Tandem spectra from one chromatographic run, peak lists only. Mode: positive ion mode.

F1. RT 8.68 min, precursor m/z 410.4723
1) (410.4730,100)
2) (408.2717,8)
3) (408.2234,9)
4) (393.3181,9)
5) (386.2686,9)
6) (349.2306,9)
7) (309.2207,9)
8) (302.2155,8)
9) (281.1505,8)
10) (265.0550,8)
11) (261.2034,8)
12) (245.1897,11)
13) (242.9043,7)
14) (207.2039,9)
15) (202.9825,8)
16) (200.1258,8)
17) (200.0273,8)
18) (197.1133,8)
19) (195.0865,10)
20) (194.1180,8)
21) (181.0918,7)
22) (165.0788,9)
23) (163.1486,8)
24) (159.1140,9)
25) (158.1589,8)
26) (157.1193,8)
27) (153.0475,8)
28) (150.0749,9)
29) (127.0371,8)
30) (125.0596,9)
31) (111.0798,10)
32) (111.0441,9)
33) (109.1021,10)
34) (105.0676,8)
35) (94.9905,10)
36) (88.0739,8)

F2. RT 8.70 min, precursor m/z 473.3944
1) (473.3958,100)
2) (471.3770,28)
3) (471.3635,30)
4) (470.3676,31)
5) (457.3323,16)
6) (427.3179,19)
7) (421.2913,16)
8) (415.2871,17)
9) (403.3081,19)
10) (385.2874,17)
11) (372.3377,15)
12) (363.2799,17)
13) (361.2645,15)
14) (347.1433,16)
15) (343.2347,17)
16) (334.2819,18)
17) (307.1522,34)
18) (301.1438,16)
19) (300.0844,16)
20) (295.1503,17)
21) (284.8973,17)
22) (277.1401,20)
23) (263.1208,15)
24) (244.1436,21)
25) (223.0825,16)
26) (220.9354,15)
27) (217.1528,18)
28) (214.0786,15)
29) (173.1310,15)
30) (159.1152,17)
31) (153.1283,14)
32) (151.0738,15)
33) (141.0873,19)
34) (123.0423,16)
35) (111.0043,17)
36) (109.1125,17)

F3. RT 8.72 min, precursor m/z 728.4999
1) (728.5035,100)
2) (723.4968,42)
3) (693.8694,31)
4) (679.4644,30)
5) (673.8986,28)
6) (621.4237,28)
7) (527.3143,33)
8) (521.3622,28)
9) (501.3418,32)
10) (500.4039,29)
11) (477.3415,34)
12) (430.5287,36)
13) (423.2419,30)
14) (420.3764,29)
15) (415.8752,38)
16) (407.2064,30)
17) (374.2372,28)
18) (360.2625,30)
19) (349.2378,31)
20) (315.2299,28)
21) (307.2218,32)
22) (298.9959,45)
23) (286.3267,34)
24) (251.1499,43)
25) (244.1621,30)
26) (233.1787,41)
27) (217.1296,30)
28) (199.1274,36)
29) (194.1151,29)
30) (191.0713,30)
31) (187.1110,27)
32) (186.1268,30)
33) (175.1312,37)
34) (173.8746,27)
35) (117.0932,39)
36) (53.9628,31)

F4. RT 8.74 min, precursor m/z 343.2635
1) (276.2829,44)
2) (240.2287,47)
3) (234.1047,48)
4) (229.1069,45)
5) (213.1305,45)
6) (211.1621,41)
7) (201.1635,56)
8) (194.1099,49)
9) (189.1643,64)
10) (189.1259,43)
11) (188.1555,71)
12) (187.1467,90)
13) (177.0888,54)
14) (176.1524,51)
15) (169.0845,59)
16) (164.1468,43)
17) (163.1462,40)
18) (162.1385,64)
19) (161.1317,41)
20) (157.1069,48)
21) (155.0878,42)
22) (149.0989,44)
23) (148.1187,40)
24) (147.1168,57)
25) (147.0982,49)
26) (145.1012,100)
27) (138.1010,53)
28) (129.0687,51)
29) (123.1241,41)
30) (122.9277,45)
31) (121.1039,98)
32) (120.0888,56)
33) (119.0885,45)
34) (109.1061,44)
35) (105.0656,44)
36) (103.1021,45)

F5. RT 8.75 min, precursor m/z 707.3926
1) (707.3945,100)
2) (703.4715,28)
3) (660.1954,33)
4) (647.3760,30)
5) (639.3794,38)
6) (619.3970,27)
7) (617.9663,27)
8) (594.4055,34)
9) (572.3707,29)
10) (540.2733,31)
11) (497.2752,30)
12) (445.7854,30)
13) (437.2206,28)
14) (410.4539,29)
15) (409.2137,30)
16) (376.3118,30)
17) (374.3032,27)
18) (364.1684,28)
19) (361.2724,28)
20) (351.1975,34)
21) (346.1949,30)
22) (346.1638,59)
23) (322.1705,32)
24) (321.1638,32)
25) (317.1672,28)
26) (313.1568,33)
27) (310.1702,30)
28) (283.1801,34)
29) (235.0924,29)
30) (216.9305,41)
31) (211.0580,27)
32) (163.1691,31)
33) (157.1194,27)
34) (117.0915,28)
35) (115.0756,32)
36) (108.0880,35)

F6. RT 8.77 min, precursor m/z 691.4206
1) (691.4227,100)
2) (689.5008,31)
3) (643.5923,27)
4) (602.3362,30)
5) (561.4135,35)
6) (482.5255,25)
7) (478.3723,40)
8) (477.3890,46)
9) (471.3461,26)
10) (452.2626,26)
11) (419.3117,28)
12) (411.4908,27)
13) (410.3288,25)
14) (375.3235,45)
15) (359.2656,27)
16) (358.3119,73)
17) (352.1784,33)
18) (351.2490,28)
19) (351.1856,26)
20) (349.2078,31)
21) (337.1186,26)
22) (335.2173,26)
23) (333.1725,25)
24) (320.1581,29)
25) (305.8556,26)
26) (255.1620,26)
27) (247.1223,28)
28) (226.9553,28)
29) (195.1034,38)
30) (180.1394,31)
31) (179.1124,38)
32) (166.0902,25)
33) (151.1446,25)
34) (149.0937,28)
35) (138.0586,33)
36) (133.0861,38)

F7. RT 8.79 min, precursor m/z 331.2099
1) (331.2097,100)
2) (329.2303,14)
3) (329.1942,16)
4) (329.0858,19)
5) (297.1045,20)
6) (295.7303,19)
7) (275.1509,17)
8) (269.1293,9)
9) (261.8425,13)
10) (258.7406,15)
11) (241.0918,5)
12) (225.0476,20)
13) (221.0763,19)
14) (220.0299,17)
15) (215.0600,8)
16) (202.1374,15)
17) (189.1577,18)
18) (188.0315,16)
19) (163.1274,25)
20) (161.0976,20)
21) (157.1010,17)
22) (149.1345,22)
23) (142.0931,19)
24) (133.1012,8)
25) (107.9674,23)

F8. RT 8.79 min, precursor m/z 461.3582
1) (461.3564,36)
2) (459.3806,18)
3) (459.3392,100)
4) (459.2438,21)
5) (459.1480,19)
6) (441.2349,20)
7) (432.2382,25)
8) (417.3439,25)
9) (405.3030,25)
10) (397.2574,19)
11) (393.2213,20)
12) (390.2596,21)
13) (390.1804,18)
14) (389.0803,18)
15) (377.1765,18)
16) (373.2697,21)
17) (371.2459,18)
18) (319.2067,24)
19) (297.1182,18)
20) (294.1819,20)
21) (279.1868,21)
22) (277.0989,24)
23) (263.1679,21)
24) (263.1259,18)
25) (250.1121,18)
26) (235.1276,19)
27) (207.1312,18)
28) (193.1228,23)
29) (193.0874,20)
30) (191.0264,19)
31) (161.0976,22)
32) (139.1571,18)
33) (139.0726,22)
34) (123.0351,18)
35) (121.0649,22)
36) (68.0426,19)

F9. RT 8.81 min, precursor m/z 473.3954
1) (473.3943,100)
2) (471.3741,15)
3) (471.2603,15)
4) (471.1071,16)
5) (463.7360,17)
6) (458.3555,14)
7) (457.3249,13)
8) (456.3124,17)
9) (453.4344,15)
10) (453.1971,16)
11) (433.2074,15)
12) (429.3304,16)
13) (417.1994,24)
14) (403.1945,26)
15) (392.1765,13)
16) (375.1830,13)
17) (363.1607,25)
18) (361.1558,21)
19) (360.2687,18)
20) (359.2721,13)
21) (333.3313,17)
22) (333.1896,17)
23) (320.1144,15)
24) (307.2729,15)
25) (307.0985,14)
26) (305.2388,14)
27) (295.1524,17)
28) (291.2672,15)
29) (280.1523,13)
30) (235.1431,14)
31) (174.1168,16)
32) (172.1175,18)
33) (150.0962,17)
34) (129.1492,13)
35) (127.0971,15)
36) (107.0842,14)

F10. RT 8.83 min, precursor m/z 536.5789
1) (536.5826,100)
2) (534.2003,22)
3) (533.4263,21)
4) (529.2573,20)
5) (495.2724,54)
6) (491.2467,20)
7) (476.2948,19)
8) (468.2135,20)
9) (445.3594,22)
10) (444.3604,23)
11) (437.2607,18)
12) (427.2715,20)
13) (418.2358,18)
14) (417.2392,18)
15) (411.2883,21)
16) (406.2382,20)
17) (310.1690,19)
18) (301.7477,24)
19) (295.1583,28)
20) (286.3064,20)
21) (284.3089,25)
22) (268.3045,18)
23) (245.1890,20)
24) (245.1173,19)
25) (223.0937,23)
26) (206.1560,19)
27) (199.1410,19)
28) (193.0928,19)
29) (183.0626,20)
30) (165.0860,22)
31) (163.1497,20)
32) (155.0624,18)
33) (151.1517,18)
34) (151.0734,22)
35) (137.0534,18)
36) (125.1460,26)

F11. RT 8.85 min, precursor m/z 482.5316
1) (482.5293,100)
2) (480.5082,5)
3) (466.5269,6)
4) (465.5182,6)
5) (464.5168,11)
6) (464.3924,4)
7) (445.2752,4)
8) (431.3787,4)
9) (406.2780,4)
10) (391.2354,3)
11) (334.1788,3)
12) (317.1694,4)
13) (299.8869,4)
14) (296.3268,4)
15) (293.0945,5)
16) (283.3221,4)
17) (282.3108,11)
18) (279.0144,4)
19) (268.2881,3)
20) (258.2816,9)
21) (254.2826,19)
22) (236.9229,3)
23) (231.2529,4)
24) (231.1652,3)
25) (230.9231,3)
26) (226.2520,10)
27) (225.0697,4)
28) (220.1957,3)
29) (201.1118,4)
30) (187.1459,5)
31) (173.1322,3)
32) (167.1020,3)
33) (153.0958,4)
34) (137.0896,4)
35) (128.0842,4)
36) (124.1194,4)

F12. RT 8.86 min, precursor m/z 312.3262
1) (312.3233,100)
2) (310.3161,13)
3) (293.1694,16)
4) (268.2066,18)
5) (261.0674,16)
6) (254.1959,14)
7) (242.9097,20)
8) (233.0543,12)
9) (223.0936,15)
10) (218.8775,12)
11) (217.1612,26)
12) (207.0353,5)
13) (204.9289,12)
14) (201.0836,13)
15) (198.1255,19)
16) (193.1452,20)
17) (189.0485,17)
18) (178.1623,15)
19) (165.0066,16)
20) (163.0439,16)
21) (160.9918,6)
22) (156.0777,13)
23) (155.0723,16)
24) (149.0278,13)
25) (139.0048,20)
26) (134.0584,13)
27) (130.1195,10)
28) (123.1195,18)
29) (110.0999,16)
30) (110.0644,16)
31) (109.1008,16)
32) (108.0752,6)
33) (97.9911,14)

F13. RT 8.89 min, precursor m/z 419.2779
1) (417.3694,62)
2) (417.3428,68)
3) (417.2949,77)
4) (417.2806,94)
5) (417.2610,62)
6) (417.2526,100)
7) (417.2227,67)
8) (399.3518,76)
9) (391.2515,64)
10) (381.3080,70)
11) (374.2557,61)
12) (371.2508,94)
13) (363.2449,73)
14) (361.2372,64)
15) (305.1768,70)
16) (301.1673,70)
17) (287.1553,79)
18) (255.2285,64)
19) (231.0444,59)
20) (212.1604,59)
21) (205.1172,65)
22) (205.0887,62)
23) (193.1510,62)
24) (193.0752,64)
25) (188.0976,64)
26) (187.1516,65)
27) (174.9125,64)
28) (163.1076,68)
29) (153.0725,89)
30) (145.0986,70)
31) (137.1363,76)
32) (127.1109,64)
33) (125.0192,61)
34) (123.0399,59)
35) (121.1047,59)
36) (91.0629,73)

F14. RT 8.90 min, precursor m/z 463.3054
1) (463.3031,100)
2) (461.3584,22)
3) (461.3245,72)
4) (461.2464,29)
5) (460.8151,22)
6) (445.1086,25)
7) (443.3416,32)
8) (431.2354,19)
9) (415.3519,17)
10) (381.2738,17)
11) (377.1770,19)
12) (352.1719,17)
13) (351.1783,23)
14) (345.2767,21)
15) (339.2344,17)
16) (275.1919,19)
17) (261.1904,18)
18) (235.0464,17)
19) (223.1478,17)
20) (205.1262,20)
21) (197.0489,17)
22) (194.0874,19)
23) (193.1209,19)
24) (193.0795,26)
25) (182.9715,23)
26) (179.1312,23)
27) (177.1866,21)
28) (169.8331,19)
29) (165.0925,22)
30) (164.9202,19)
31) (163.1206,19)
32) (145.0989,17)
33) (137.1319,17)
34) (137.0946,22)
35) (135.1186,19)
36) (113.0624,17)

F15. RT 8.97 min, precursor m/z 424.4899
1) (424.4873,100)
2) (414.3376,9)
3) (390.2251,9)
4) (313.2122,8)
5) (312.1001,9)
6) (299.2946,10)
7) (295.1838,8)
8) (287.2632,9)
9) (263.0879,10)
10) (246.2186,8)
11) (242.2816,9)
12) (239.0879,9)
13) (228.2664,10)
14) (215.0227,8)
15) (214.2535,9)
16) (199.1102,10)
17) (193.1620,8)
18) (191.1781,8)
19) (191.1370,10)
20) (179.1788,10)
21) (177.1253,9)
22) (173.1297,12)
23) (163.1101,8)
24) (161.1314,11)
25) (155.0043,11)
26) (153.0565,8)
27) (151.1090,11)
28) (151.0881,8)
29) (149.1306,9)
30) (133.0970,10)
31) (123.1197,8)
32) (123.0862,10)
33) (121.1047,11)
34) (109.0977,14)
35) (107.0782,8)
36) (105.0673,9)

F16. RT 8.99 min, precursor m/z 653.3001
1) (653.2952,90)
2) (651.4078,18)
3) (651.2229,13)
4) (646.1385,14)
5) (634.7603,15)
6) (630.0903,15)
7) (622.2689,18)
8) (595.2994,19)
9) (594.2684,15)
10) (593.2726,14)
11) (587.4179,16)
12) (579.2507,14)
13) (567.2961,59)
14) (566.2922,100)
15) (545.4650,14)
16) (533.5058,15)
17) (508.2899,15)
18) (379.2003,13)
19) (377.3770,16)
20) (375.1455,13)
21) (349.2197,15)
22) (336.1447,12)
23) (330.2430,13)
24) (322.2014,15)
25) (279.8197,14)
26) (279.0838,33)
27) (271.2860,12)
28) (267.1243,14)
29) (247.1626,14)
30) (243.9369,15)
31) (235.1373,13)
32) (235.0976,15)
33) (228.9494,14)
34) (191.1121,13)
35) (151.0782,13)
36) (145.9990,14)

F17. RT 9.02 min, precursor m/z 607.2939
1) (607.2919,100)
2) (605.4339,6)
3) (605.3891,6)
4) (604.3785,3)
5) (582.2049,3)
6) (579.3060,4)
7) (576.2651,3)
8) (575.2551,4)
9) (563.4135,3)
10) (558.5109,3)
11) (548.2764,6)
12) (547.2756,7)
13) (545.3392,4)
14) (517.4415,3)
15) (504.3416,3)
16) (502.3322,3)
17) (498.3831,3)
18) (492.5397,3)
19) (478.8937,3)
20) (448.3000,3)
21) (433.3610,3)
22) (410.1706,3)
23) (343.3293,3)
24) (325.2020,3)
25) (321.2445,3)
26) (301.2232,4)
27) (247.9672,3)
28) (243.1300,3)
29) (237.1466,3)
30) (224.1949,3)
31) (221.1484,3)
32) (211.1005,3)
33) (187.1513,3)
34) (137.1082,3)
35) (135.1113,3)
36) (121.0608,3)

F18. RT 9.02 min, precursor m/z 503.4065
1) (501.3893,100)
2) (500.5211,28)
3) (487.3951,40)
4) (486.4029,50)
5) (485.3950,57)
6) (443.3490,52)
7) (442.4112,39)
8) (441.4025,63)
9) (435.2815,30)
10) (430.2962,27)
11) (416.3936,39)
12) (415.3893,42)
13) (409.4091,28)
14) (406.3422,29)
15) (393.2299,35)
16) (392.2556,30)
17) (392.2104,31)
18) (391.2097,32)
19) (360.0612,28)
20) (357.9871,27)
21) (356.2306,31)
22) (327.2151,28)
23) (322.1190,28)
24) (277.0331,28)
25) (273.1378,26)
26) (268.2782,29)
27) (247.1217,27)
28) (237.1159,28)
29) (232.9053,43)
30) (212.0877,27)
31) (183.0625,27)
32) (164.1053,36)
33) (153.0958,27)
34) (151.1442,28)
35) (133.1106,33)
36) (57.9413,30)

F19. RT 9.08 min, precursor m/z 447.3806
1) (447.3788,41)
2) (445.3658,100)
3) (445.2648,57)
4) (445.1793,25)
5) (444.3584,18)
6) (429.2860,16)
7) (418.2199,17)
8) (401.3153,19)
9) (390.2760,17)
10) (389.2308,16)
11) (387.3152,32)
12) (381.1590,17)
13) (380.2091,17)
14) (377.2576,19)
15) (375.1999,17)
16) (365.2697,17)
17) (359.2202,17)
18) (346.2014,26)
19) (316.1888,20)
20) (305.1492,17)
21) (287.0812,18)
22) (277.1516,38)
23) (266.1152,16)
24) (264.2806,19)
25) (249.9335,17)
26) (247.1659,17)
27) (237.0734,18)
28) (229.1033,18)
29) (208.0926,18)
30) (205.1287,16)
31) (193.0764,17)
32) (179.0617,23)
33) (178.0112,16)
34) (165.1705,16)
35) (158.9630,16)
36) (141.0894,17)

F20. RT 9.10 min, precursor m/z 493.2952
1) (491.4342,41)
2) (491.3839,39)
3) (491.3280,100)
4) (491.1950,40)
5) (477.5047,48)
6) (457.4290,71)
7) (407.2427,44)
8) (392.1269,37)
9) (385.3224,37)
10) (371.2593,38)
11) (366.2677,39)
12) (363.3177,44)
13) (363.2115,38)
14) (361.1759,38)
15) (345.1732,38)
16) (288.9327,38)
17) (283.0727,38)
18) (267.1621,42)
19) (250.1133,40)
20) (243.2860,37)
21) (235.0973,49)
22) (221.1366,38)
23) (220.9265,37)
24) (220.1816,37)
25) (217.0739,40)
26) (207.0546,38)
27) (200.7908,43)
28) (197.1216,40)
29) (191.1787,78)
30) (178.1044,47)
31) (177.0965,45)
32) (149.1352,38)
33) (149.0696,36)
34) (139.1507,36)
35) (123.0415,41)
36) (110.1023,40)

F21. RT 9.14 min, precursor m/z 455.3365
1) (453.2837,13)
2) (385.2242,16)
3) (380.1935,14)
4) (359.2692,16)
5) (354.2205,12)
6) (342.2134,12)
7) (338.3876,13)
8) (329.2386,14)
9) (309.9170,13)
10) (244.2116,13)
11) (215.1279,16)
12) (210.1245,16)
13) (207.1745,13)
14) (201.1658,17)
15) (179.0696,14)
16) (173.1324,24)
17) (171.0983,12)
18) (171.0683,15)
19) (167.1023,14)
20) (164.1018,16)
21) (163.0492,14)
22) (154.0555,12)
23) (153.0531,100)
24) (153.0098,13)
25) (151.1176,15)
26) (137.0967,16)
27) (137.0618,13)
28) (136.1089,15)
29) (135.0423,17)
30) (132.9341,13)
31) (128.1114,12)
32) (125.0705,17)
33) (125.0556,29)
34) (123.1150,12)
35) (98.0720,13)
36) (95.0873,13)

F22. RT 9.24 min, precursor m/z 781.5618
1) (779.5134,4)
2) (556.8381,3)
3) (497.3356,3)
4) (495.3037,6)
5) (482.5159,3)
6) (439.5009,4)
7) (417.3778,4)
8) (416.3912,3)
9) (416.3588,4)
10) (416.2722,4)
11) (415.3549,9)
12) (414.2687,12)
13) (413.2647,100)
14) (394.2940,4)
15) (393.4315,3)
16) (393.2950,9)
17) (392.2867,21)
18) (391.2825,77)
19) (353.1946,3)
20) (335.2160,3)
21) (334.3355,3)
22) (331.2493,3)
23) (331.1624,3)
24) (313.1663,3)
25) (311.1794,5)
26) (308.1512,3)
27) (307.1846,3)
28) (306.1720,4)
29) (301.1370,3)
30) (278.1874,3)
31) (246.0812,3)
32) (223.0968,3)
33) (205.1742,3)
34) (165.0885,3)
35) (115.0773,3)
36) (99.0837,4)

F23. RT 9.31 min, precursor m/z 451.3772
1) (451.3743,98)
2) (449.2878,83)
3) (448.2985,94)
4) (448.2289,49)
5) (421.1881,99)
6) (415.3551,58)
7) (394.3046,55)
8) (389.2345,49)
9) (386.2833,49)
10) (350.2422,74)
11) (337.1584,50)
12) (335.1149,48)
13) (333.2120,52)
14) (327.1579,70)
15) (323.1383,73)
16) (313.1347,50)
17) (292.1652,67)
18) (247.1658,51)
19) (241.1481,52)
20) (240.2249,61)
21) (228.2697,59)
22) (225.2185,52)
23) (224.0998,50)
24) (221.0799,65)
25) (218.1245,60)
26) (207.1776,49)
27) (207.0905,96)
28) (197.0793,49)
29) (193.1454,56)
30) (193.0984,56)
31) (189.0870,52)
32) (137.0932,55)
33) (137.0431,52)
34) (115.0912,100)
35) (107.0864,59)
36) (105.0000,51)

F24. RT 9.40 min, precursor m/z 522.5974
1) (522.5944,100)
2) (520.5683,6)
3) (519.8183,7)
4) (519.4225,10)
5) (519.3195,7)
6) (481.2274,8)
7) (464.5104,10)
8) (461.3535,6)
9) (461.2842,6)
10) (455.4124,6)
11) (409.3090,6)
12) (409.2486,7)
13) (407.2338,7)
14) (394.3007,7)
15) (387.3598,6)
16) (354.3777,6)
17) (333.2566,6)
18) (333.2012,6)
19) (284.2964,6)
20) (279.2076,7)
21) (268.2981,7)
22) (254.2850,6)
23) (252.8796,13)
24) (216.1244,7)
25) (213.1621,6)
26) (191.1810,7)
27) (189.0186,6)
28) (161.1358,7)
29) (153.0910,7)
30) (145.0627,6)
31) (141.0917,6)
32) (139.1131,7)
33) (137.0547,7)
34) (129.1249,6)
35) (123.0430,7)
36) (67.0581,7)

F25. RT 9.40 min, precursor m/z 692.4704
1) (692.4667,100)
2) (690.7705,34)
3) (690.4332,25)
4) (690.3495,15)
5) (689.8685,19)
6) (689.5544,17)
7) (689.5086,29)
8) (689.4741,22)
9) (632.4560,39)
10) (627.5154,15)
11) (623.2598,15)
12) (594.2930,16)
13) (575.4348,17)
14) (572.4832,19)
15) (547.5172,15)
16) (536.3510,16)
17) (498.3426,15)
18) (490.3675,20)
19) (459.3839,15)
20) (405.2962,15)
21) (391.3618,15)
22) (390.2483,15)
23) (375.3362,17)
24) (360.3216,50)
25) (355.1500,17)
26) (352.8955,17)
27) (345.2834,15)
28) (327.2191,15)
29) (321.1700,18)
30) (313.0678,17)
31) (223.0820,18)
32) (216.9281,19)
33) (209.1533,16)
34) (205.1971,19)
35) (181.0802,18)
36) (158.9612,16)

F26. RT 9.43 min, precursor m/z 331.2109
1) (331.2093,100)
2) (329.1944,32)
3) (315.1954,9)
4) (273.1452,11)
5) (268.2692,15)
6) (261.1807,17)
7) (254.7299,8)
8) (252.1855,16)
9) (231.1385,10)
10) (160.0013,15)
11) (155.0677,14)
12) (153.0987,15)
13) (147.1173,15)
14) (123.0842,14)
15) (108.0879,16)
16) (103.0737,17)

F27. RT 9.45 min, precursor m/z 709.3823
1) (709.3795,100)
2) (706.4461,68)
3) (514.2379,71)
4) (497.3808,64)
5) (484.4163,55)
6) (482.5252,57)
7) (475.4516,58)
8) (436.2466,76)
9) (425.3655,58)
10) (394.1669,55)
11) (375.3215,96)
12) (374.3410,61)
13) (371.1747,57)
14) (369.2369,61)
15) (361.3096,61)
16) (353.1990,78)
17) (351.1820,72)
18) (351.0328,61)
19) (335.2539,58)
20) (327.1224,79)
21) (296.3309,62)
22) (273.1682,64)
23) (267.1587,70)
24) (265.1293,62)
25) (235.1317,68)
26) (226.9497,100)
27) (221.1275,68)
28) (220.1313,71)
29) (215.1777,58)
30) (197.1019,68)
31) (190.8924,66)
32) (161.0579,55)
33) (157.0942,74)
34) (153.0518,58)
35) (129.9950,58)
36) (125.0995,55)

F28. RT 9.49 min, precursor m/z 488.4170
1) (488.4146,100)
2) (486.5074,22)
3) (486.3995,29)
4) (486.3553,8)
5) (485.3935,30)
6) (472.3739,10)
7) (456.9336,8)
8) (456.2659,11)
9) (444.4354,8)
10) (430.3663,8)
11) (427.2916,10)
12) (417.2156,10)
13) (417.1818,8)
14) (403.1107,8)
15) (402.2640,9)
16) (401.2946,9)
17) (375.3418,10)
18) (375.2083,17)
19) (373.1663,9)
20) (353.0782,9)
21) (350.0629,9)
22) (343.2260,9)
23) (333.2769,8)
24) (321.2194,10)
25) (319.2889,10)
26) (319.1409,18)
27) (263.1517,8)
28) (254.1799,9)
29) (251.1301,11)
30) (251.0860,9)
31) (249.1407,8)
32) (240.9160,8)
33) (223.1024,11)
34) (149.0593,8)
35) (145.0960,9)
36) (105.0685,8)

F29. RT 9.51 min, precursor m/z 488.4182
1) (488.4138,100)
2) (486.4932,13)
3) (486.3853,15)
4) (485.3965,34)
5) (484.3509,14)
6) (458.1571,14)
7) (455.3369,12)
8) (431.2785,19)
9) (429.3857,14)
10) (429.2414,14)
11) (419.2856,13)
12) (417.2362,13)
13) (407.1985,17)
14) (401.3384,14)
15) (387.2549,17)
16) (379.3060,15)
17) (379.2013,14)
18) (375.3316,13)
19) (375.2059,26)
20) (374.2440,15)
21) (361.1638,14)
22) (359.1792,13)
23) (333.2816,14)
24) (327.1730,13)
25) (279.1682,14)
26) (273.1059,15)
27) (263.1660,12)
28) (249.1856,27)
29) (249.1165,12)
30) (249.0662,13)
31) (236.9543,13)
32) (209.0443,13)
33) (158.9597,12)
34) (147.1295,12)
35) (134.9984,15)
36) (127.1134,13)

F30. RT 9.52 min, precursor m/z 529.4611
1) (529.4608,100)
2) (527.4384,21)
3) (527.4245,23)
4) (526.3605,12)
5) (526.3360,12)
6) (502.3026,13)
7) (475.3521,13)
8) (473.4060,21)
9) (445.2094,12)
10) (444.3615,12)
11) (419.3896,12)
12) (415.3560,13)
13) (413.2979,12)
14) (413.2048,13)
15) (375.2082,12)
16) (358.3348,13)
17) (349.2007,12)
18) (347.1544,12)
19) (327.0362,13)
20) (317.1704,12)
21) (313.2093,16)
22) (303.1365,19)
23) (275.1193,13)
24) (235.1196,13)
25) (234.1197,13)
26) (217.1384,16)
27) (201.1125,12)
28) (187.1519,13)
29) (165.0889,13)
30) (164.1594,14)
31) (158.9633,13)
32) (137.0574,13)
33) (113.0582,13)
34) (93.0797,12)

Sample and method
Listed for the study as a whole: Acropora, Porites
Mass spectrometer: maXis
Extract: 70% methanol
Health: black reef (iron enriched)
Material: coral or algae tissue disc
Method: maXis qTOF positive mode
Project: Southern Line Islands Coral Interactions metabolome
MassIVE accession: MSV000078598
